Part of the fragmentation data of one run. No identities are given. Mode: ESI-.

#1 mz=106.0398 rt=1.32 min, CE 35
mz <- c(64.0181, 65.0133, 70.9859, 79.0287, 88.9743, 96.9777, 106.0399)
intensity <- c(11, 15, 1, 1, 1, 1, 100)

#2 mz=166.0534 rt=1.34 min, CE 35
mz <- c(79.9562, 80.9640, 166.0536)
intensity <- c(49, 4, 100)

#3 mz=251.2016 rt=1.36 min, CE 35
mz <- c(59.0127, 61.9872, 64.0074, 64.0299, 96.9589, 166.0535, 223.0348, 226.9001, 226.9126, 245.2404, 251.2017)
intensity <- c(1, 2, 1, 1, 1, 4, 1, 1, 1, 1, 100)

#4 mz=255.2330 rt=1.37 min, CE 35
mz <- c(255.2329)
intensity <- c(100)

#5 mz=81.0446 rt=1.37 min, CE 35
mz <- c(64.0180, 65.0133, 81.0446)
intensity <- c(5, 20, 100)

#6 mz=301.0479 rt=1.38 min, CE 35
mz <- c(79.9561, 80.9640, 117.0136, 137.0201, 157.0263, 177.0327, 181.0101, 197.0394, 201.0166, 217.0458, 221.0229, 241.0169, 241.0289, 257.1185, 257.1546, 261.0359, 281.0421, 301.0482)
intensity <- c(2, 2, 2, 8, 12, 10, 7, 8, 2, 2, 6, 2, 7, 2, 1, 14, 16, 100)

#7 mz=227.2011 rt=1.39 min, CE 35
mz <- c(57.0334, 73.0053, 80.9158, 121.1011, 128.8951, 141.0007, 156.0117, 157.0154, 161.0428, 173.1330, 183.1386, 215.9021, 215.9148, 227.2015)
intensity <- c(1, 1, 1, 1, 1, 1, 2, 1, 1, 1, 1, 3, 1, 100)

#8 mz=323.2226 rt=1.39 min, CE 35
mz <- c(261.2221, 279.1964, 305.2122, 323.2229)
intensity <- c(4, 3, 100, 25)

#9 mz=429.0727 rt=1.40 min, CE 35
mz <- c(79.9562, 82.9597, 185.0206, 205.0265, 225.0329, 245.0390, 249.0165, 265.0459, 269.0234, 285.0522, 289.0288, 305.0578, 309.0352, 329.0410, 369.0550, 389.0592, 409.0663, 429.0725)
intensity <- c(12, 8, 12, 23, 24, 29, 14, 29, 12, 24, 10, 13, 20, 23, 15, 13, 18, 100)

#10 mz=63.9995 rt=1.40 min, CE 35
mz <- c(51.7904, 52.4775, 54.2925, 60.0282, 60.7956, 61.3038, 61.5559, 63.9995)
intensity <- c(2, 3, 2, 3, 2, 3, 2, 100)

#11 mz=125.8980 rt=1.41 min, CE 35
mz <- c(58.8874, 66.4849, 68.1082, 69.2967, 69.3175, 72.3702, 76.5358, 79.1178, 79.1210, 82.8216, 84.8183, 90.5341, 93.9987, 95.7040, 98.6560, 100.4475, 121.7624, 125.8987)
intensity <- c(2, 2, 2, 2, 2, 2, 2, 2, 2, 2, 2, 2, 2, 2, 2, 2, 2, 100)

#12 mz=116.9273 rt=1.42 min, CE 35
mz <- c(73.0283, 90.0085, 98.8734, 99.9246, 116.9274)
intensity <- c(2, 2, 1, 18, 100)

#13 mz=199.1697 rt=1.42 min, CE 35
mz <- c(198.9540, 199.0067, 199.0972, 199.1123, 199.1698)
intensity <- c(1, 1, 1, 1, 100)

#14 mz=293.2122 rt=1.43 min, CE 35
mz <- c(59.0127, 71.0127, 79.9561, 96.9590, 121.1012, 171.1019, 183.1380, 192.1151, 195.1385, 197.1179, 209.1546, 218.0946, 220.1466, 221.1544, 235.1703, 236.1052, 275.2024, 293.2127)
intensity <- c(3, 11, 4, 5, 3, 5, 3, 4, 3, 15, 4, 2, 43, 100, 9, 85, 33, 84)

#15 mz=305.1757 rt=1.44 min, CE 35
mz <- c(57.0334, 59.0127, 69.0334, 71.0491, 95.0491, 97.0283, 97.0648, 108.0205, 109.0646, 123.0806, 135.0805, 137.0963, 163.1121, 189.1279, 243.1752, 249.1498, 287.1657, 305.1764)
intensity <- c(17, 24, 36, 28, 22, 93, 17, 17, 25, 21, 31, 48, 25, 19, 32, 16, 30, 100)

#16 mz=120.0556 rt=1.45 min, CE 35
mz <- c(65.0134, 65.9973, 79.0290, 88.9001, 120.0556)
intensity <- c(2, 3, 5, 2, 100)

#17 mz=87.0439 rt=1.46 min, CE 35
mz <- c(51.9874, 54.9373, 74.8753, 87.0440)
intensity <- c(3, 3, 3, 100)

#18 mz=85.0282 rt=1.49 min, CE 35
mz <- c(68.9551, 70.9573, 85.0283)
intensity <- c(36, 8, 100)

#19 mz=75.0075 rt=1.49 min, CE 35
mz <- c(59.5092, 59.9662, 62.2123, 66.4728, 67.6061, 68.4485, 69.4664, 72.3057, 75.0076)
intensity <- c(3, 14, 3, 3, 3, 4, 3, 3, 100)

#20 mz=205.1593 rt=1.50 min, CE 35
mz <- c(56.9946, 59.9841, 96.9590, 123.9011, 125.8985, 161.1329, 166.0536, 185.0200, 189.1279, 205.1593)
intensity <- c(4, 1, 1, 1, 1, 1, 3, 1, 1, 100)

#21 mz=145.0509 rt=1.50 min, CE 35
mz <- c(99.0802, 100.9248, 118.0400, 145.0511)
intensity <- c(16, 15, 100, 44)

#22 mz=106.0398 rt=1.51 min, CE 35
mz <- c(64.0181, 65.0133, 106.0399)
intensity <- c(11, 14, 100)

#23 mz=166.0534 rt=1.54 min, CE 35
mz <- c(79.9561, 80.9640, 166.0535)
intensity <- c(46, 4, 100)

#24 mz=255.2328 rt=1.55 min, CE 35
mz <- c(255.2330)
intensity <- c(100)

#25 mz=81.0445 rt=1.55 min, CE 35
mz <- c(50.0625, 64.0181, 65.0133, 81.0446)
intensity <- c(1, 5, 18, 100)

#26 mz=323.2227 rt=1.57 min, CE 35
mz <- c(137.0963, 261.2226, 279.1972, 305.2124, 323.2229)
intensity <- c(2, 4, 2, 100, 25)

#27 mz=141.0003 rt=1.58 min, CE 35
mz <- c(63.9612, 74.9926, 82.8945, 83.8884, 93.0335, 141.0006)
intensity <- c(100, 19, 11, 13, 20, 72)

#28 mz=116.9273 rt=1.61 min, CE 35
mz <- c(73.0283, 90.0086, 99.9246, 113.9779, 116.9274)
intensity <- c(1, 1, 21, 1, 100)

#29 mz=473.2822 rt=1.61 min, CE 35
mz <- c(51.9259, 63.9696, 80.8948, 96.9584, 111.0435, 172.1870, 205.1595, 276.0687, 291.1013, 414.1709, 457.2520, 458.2580, 473.2830)
intensity <- c(1, 1, 1, 1, 1, 1, 8, 1, 1, 1, 3, 1, 100)

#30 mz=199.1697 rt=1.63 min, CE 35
mz <- c(155.1069, 199.1699)
intensity <- c(2, 100)

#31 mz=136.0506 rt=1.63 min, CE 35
mz <- c(63.9611, 65.0134, 72.8952, 94.0400, 98.9051, 118.0397, 136.0510)
intensity <- c(67, 76, 73, 79, 64, 100, 99)

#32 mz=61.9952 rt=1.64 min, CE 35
mz <- c(60.9919, 61.9872, 61.9953)
intensity <- c(1, 100, 67)

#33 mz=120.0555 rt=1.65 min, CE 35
mz <- c(50.9860, 61.0267, 65.0133, 68.9990, 69.0662, 69.1006, 79.0289, 92.9486, 102.9936, 105.0315, 120.0556)
intensity <- c(2, 2, 3, 2, 3, 2, 5, 2, 2, 2, 100)

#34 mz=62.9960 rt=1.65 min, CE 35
mz <- c(62.9962)
intensity <- c(100)

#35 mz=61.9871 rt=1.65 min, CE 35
mz <- c(60.9919, 61.9872, 61.9953)
intensity <- c(1, 100, 63)

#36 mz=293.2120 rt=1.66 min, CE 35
mz <- c(59.0127, 71.0127, 79.9563, 83.0492, 95.0492, 96.9590, 171.1020, 192.1156, 197.1179, 209.1543, 218.2147, 220.1467, 221.1545, 235.1703, 236.1053, 249.1858, 275.2025, 293.2127)
intensity <- c(4, 11, 3, 4, 3, 4, 4, 7, 17, 6, 6, 42, 100, 10, 88, 4, 31, 88)

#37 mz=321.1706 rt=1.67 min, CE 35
mz <- c(57.0334, 59.0128, 69.0334, 71.0127, 71.0489, 83.0490, 95.0490, 97.0647, 109.0647, 121.0647, 123.0806, 135.0805, 137.0962, 149.0964, 277.1815, 303.1603, 303.1969, 321.1701)
intensity <- c(20, 17, 21, 23, 26, 30, 33, 18, 27, 16, 21, 22, 15, 14, 24, 21, 18, 100)

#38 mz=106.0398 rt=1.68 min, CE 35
mz <- c(64.0181, 65.0133, 79.0290, 106.0399)
intensity <- c(11, 15, 1, 100)

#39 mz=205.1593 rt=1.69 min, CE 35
mz <- c(56.9946, 59.0126, 79.9562, 96.9589, 97.0282, 161.0600, 161.0964, 166.0535, 176.9855, 189.1281, 205.1593)
intensity <- c(3, 1, 2, 3, 1, 2, 1, 2, 1, 1, 100)

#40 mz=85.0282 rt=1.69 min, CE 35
mz <- c(63.9317, 68.9552, 85.0283)
intensity <- c(6, 46, 100)

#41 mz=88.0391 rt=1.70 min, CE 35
mz <- c(56.2400, 64.7295, 71.7592, 72.4150, 72.4804, 72.4831, 74.3206, 74.7593, 77.2917, 88.0392)
intensity <- c(24, 26, 25, 31, 23, 25, 25, 25, 26, 100)

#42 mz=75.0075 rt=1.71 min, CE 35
mz <- c(54.5061, 56.3285, 57.7938, 58.4496, 59.9661, 66.4895, 72.4079, 72.9918, 75.0076)
intensity <- c(4, 4, 3, 4, 21, 4, 4, 4, 100)

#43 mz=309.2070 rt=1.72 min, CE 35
mz <- c(59.0127, 71.0490, 97.0283, 97.0648, 137.0962, 171.1018, 185.1177, 195.1384, 197.1179, 247.2064, 251.1655, 273.1862, 291.1967, 309.2074)
intensity <- c(2, 3, 3, 3, 6, 12, 3, 2, 2, 4, 9, 3, 100, 74)

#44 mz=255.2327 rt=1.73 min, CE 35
mz <- c(255.1627, 255.2329)
intensity <- c(1, 100)

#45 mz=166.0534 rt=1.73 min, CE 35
mz <- c(79.9562, 80.9640, 166.0536)
intensity <- c(48, 3, 100)

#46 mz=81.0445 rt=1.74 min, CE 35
mz <- c(64.0181, 65.0133, 81.0446)
intensity <- c(6, 20, 100)

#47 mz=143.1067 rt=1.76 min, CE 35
mz <- c(51.0771, 90.0235, 95.0079, 99.9247, 143.1068)
intensity <- c(1, 1, 1, 19, 100)

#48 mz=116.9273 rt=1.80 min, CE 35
mz <- c(99.9246, 116.9274)
intensity <- c(20, 100)

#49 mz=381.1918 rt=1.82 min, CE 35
mz <- c(57.0334, 59.0127, 69.0334, 71.0127, 72.9919, 73.0283, 81.0334, 83.0490, 85.0283, 95.0490, 96.9590, 97.0283, 109.0647, 111.0441, 125.0599, 139.0756, 145.0497, 381.1920)
intensity <- c(27, 62, 45, 50, 61, 25, 39, 60, 33, 51, 32, 51, 52, 38, 28, 30, 38, 100)

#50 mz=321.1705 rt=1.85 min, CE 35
mz <- c(57.0334, 59.0127, 69.0334, 71.0127, 71.0490, 72.0160, 81.0334, 83.0491, 95.0490, 97.0283, 97.0647, 109.0647, 123.0440, 123.0804, 135.0806, 219.7932, 303.1602, 321.1712)
intensity <- c(20, 28, 26, 74, 31, 18, 18, 39, 25, 20, 17, 32, 34, 28, 24, 22, 26, 100)

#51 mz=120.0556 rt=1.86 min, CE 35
mz <- c(54.9439, 65.0133, 75.8752, 79.0289, 120.0557)
intensity <- c(3, 3, 4, 4, 100)

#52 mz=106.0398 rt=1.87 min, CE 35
mz <- c(64.0181, 65.0133, 79.0290, 80.0050, 106.0399)
intensity <- c(10, 14, 1, 1, 100)

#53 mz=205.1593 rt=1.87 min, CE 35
mz <- c(56.9946, 59.0126, 59.9841, 79.9561, 96.9589, 97.0282, 133.0649, 161.0235, 161.0600, 161.0965, 161.1325, 166.0535, 189.1282, 205.1593)
intensity <- c(3, 1, 1, 1, 1, 1, 1, 1, 2, 1, 1, 3, 1, 100)

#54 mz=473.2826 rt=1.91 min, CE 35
mz <- c(62.9245, 71.0344, 116.9274, 205.1593, 368.9675, 378.0100, 425.6587, 457.2522, 473.2829)
intensity <- c(1, 1, 2, 8, 1, 1, 1, 3, 100)

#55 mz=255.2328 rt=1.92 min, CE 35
mz <- c(255.1241, 255.2330)
intensity <- c(1, 100)

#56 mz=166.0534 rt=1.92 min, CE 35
mz <- c(79.9562, 80.9640, 166.0536)
intensity <- c(45, 4, 100)

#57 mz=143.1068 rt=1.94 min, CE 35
mz <- c(65.0131, 75.9266, 79.0163, 99.9247, 113.0201, 143.1069)
intensity <- c(1, 1, 1, 23, 1, 100)

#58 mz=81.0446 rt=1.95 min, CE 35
mz <- c(64.0180, 65.0133, 81.0446)
intensity <- c(5, 18, 100)

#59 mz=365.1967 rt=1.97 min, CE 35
mz <- c(59.0126, 69.0334, 71.0127, 71.0491, 83.0490, 95.0491, 97.0282, 109.0647, 111.0440, 113.0598, 115.0391, 135.0806, 145.0498, 149.0963, 189.1281, 329.1759, 347.1871, 365.1971)
intensity <- c(41, 22, 18, 21, 33, 26, 20, 39, 20, 17, 33, 18, 22, 19, 17, 24, 22, 100)

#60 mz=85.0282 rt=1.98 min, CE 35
mz <- c(68.9551, 85.0283)
intensity <- c(33, 100)

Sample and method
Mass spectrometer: Q Exactive
Run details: latitude and longitude as deposited: 48.15 N, 123.01 W; dose: 90 nM; setting: Puget Sound seawater, 8 m depth, summer; material: marine particulate matter on filter; treatment: 13C7,15N-labelled homarine; time: 24 hours; method: HILIC negative mode DDA
Data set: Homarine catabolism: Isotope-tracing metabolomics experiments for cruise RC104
